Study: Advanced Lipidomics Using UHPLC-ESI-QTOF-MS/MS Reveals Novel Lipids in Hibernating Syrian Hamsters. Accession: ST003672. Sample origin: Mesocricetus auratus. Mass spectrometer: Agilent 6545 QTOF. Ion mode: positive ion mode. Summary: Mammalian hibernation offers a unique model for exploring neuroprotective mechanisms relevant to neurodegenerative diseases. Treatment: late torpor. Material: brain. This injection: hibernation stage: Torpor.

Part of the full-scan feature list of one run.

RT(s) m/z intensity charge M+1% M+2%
954 116.107 7.9e2 - - -
954 170.998 4.7e2 - - -
954 898.972 4.5e2 - - -
955 165.138 5.8e2 - - -
955 157.975 5.4e2 - - -
955 361.365 4.8e2 - - -
956 973.891 1.2e3 1 72 -
956 392.990 8.1e2 - - -
956 594.981 8.0e2 - - -
956 852.786 4.8e2 - - -
957 606.459 5.0e2 - - -
957 341.228 4.5e2 - - -
958 906.848 1.2e3 - - -
958 267.017 1.2e3 - - -
958 168.150 6.9e2 - - -
958 927.779 6.5e2 - - -
958 484.411 6.0e2 - - -
958 787.017 5.7e2 - - -
958 466.370 5.4e2 - - -
958 866.800 5.1e2 - - -
958 932.865 4.4e2 - - -
959 947.874 3.0e3 1 67 -
959 337.179 6.9e2 - - -
959 911.803 5.3e2 - - -
959 172.133 5.1e2 - - -
959 186.222 4.8e2 - - -
959 223.181 4.8e2 - - -
960 152.107 1.1e3 - - -
960 214.982 6.1e2 - - -
960 341.397 6.1e2 - - -
960 286.961 5.5e2 - - -
960 736.996 4.9e2 - - -
960 446.259 4.4e2 - - -
961 901.761 3.1e3 1 63 25
961 882.977 6.9e2 - - -
961 374.327 6.6e2 - - -
961 673.026 6.5e2 - - -
961 103.955 5.8e2 - - -
961 944.909 5.1e2 - - -
962 885.788 2.9e3 1 60 25
962 158.154 8.1e2 - - -
962 829.003 5.9e2 - - -
962 267.053 5.2e2 - - -
962 523.429 4.8e2 - - -
963 309.228 7.4e2 - - -
963 565.966 5.3e2 - - -
963 1000.915 5.0e2 - - -
963 179.118 4.7e2 - - -
964 140.126 1.7e3 - - -
964 119.089 8.3e2 - - -
964 371.228 6.6e2 - - -
964 865.830 5.5e2 - - -
964 311.183 4.9e2 - - -
964 361.222 4.9e2 - - -
964 170.998 4.8e2 - - -
964 271.000 4.7e2 - - -
965 389.259 8.6e2 - - -
965 760.578 6.5e2 - - -
965 137.108 5.3e2 - - -
965 680.480 5.1e2 - - -
965 400.377 4.7e2 - - -
965 166.122 4.4e2 - - -
966 464.994 1.8e3 - - -
966 586.466 5.5e2 - - -
966 383.330 5.3e2 - - -
966 824.516 4.8e2 - - -
967 790.587 6.1e2 - - -
967 585.444 5.1e2 - - -
967 151.122 4.9e2 - - -
968 403.361 2.5e3 - - -
968 285.030 1.1e3 - - -
968 509.020 9.8e2 - - -
968 590.534 5.0e2 - - -
968 298.962 4.8e2 - - -
968 715.011 4.7e2 - - -
969 990.984 6.2e2 - - -
969 550.989 5.9e2 - - -
969 284.179 5.2e2 - - -
969 553.529 4.7e2 - - -
970 393.008 9.8e2 - - -
970 465.389 7.9e2 - - -
970 334.223 5.7e2 - - -
970 343.131 5.4e2 - - -
971 110.084 8.8e2 - - -
971 702.974 6.8e2 - - -
971 116.107 6.7e2 - - -
971 142.158 5.4e2 - - -
971 392.354 5.2e2 - - -
971 617.004 4.6e2 - - -
971 407.341 4.5e2 - - -
971 344.298 4.4e2 - - -
972 122.096 7.0e2 - - -
972 251.185 5.9e2 - - -
972 383.028 5.6e2 - - -
972 850.987 5.5e2 - - -
972 464.431 4.9e2 - - -
972 823.749 4.9e2 - - -
972 270.997 4.5e2 - - -
973 484.411 6.3e2 - - -
974 608.385 9.8e2 - - -
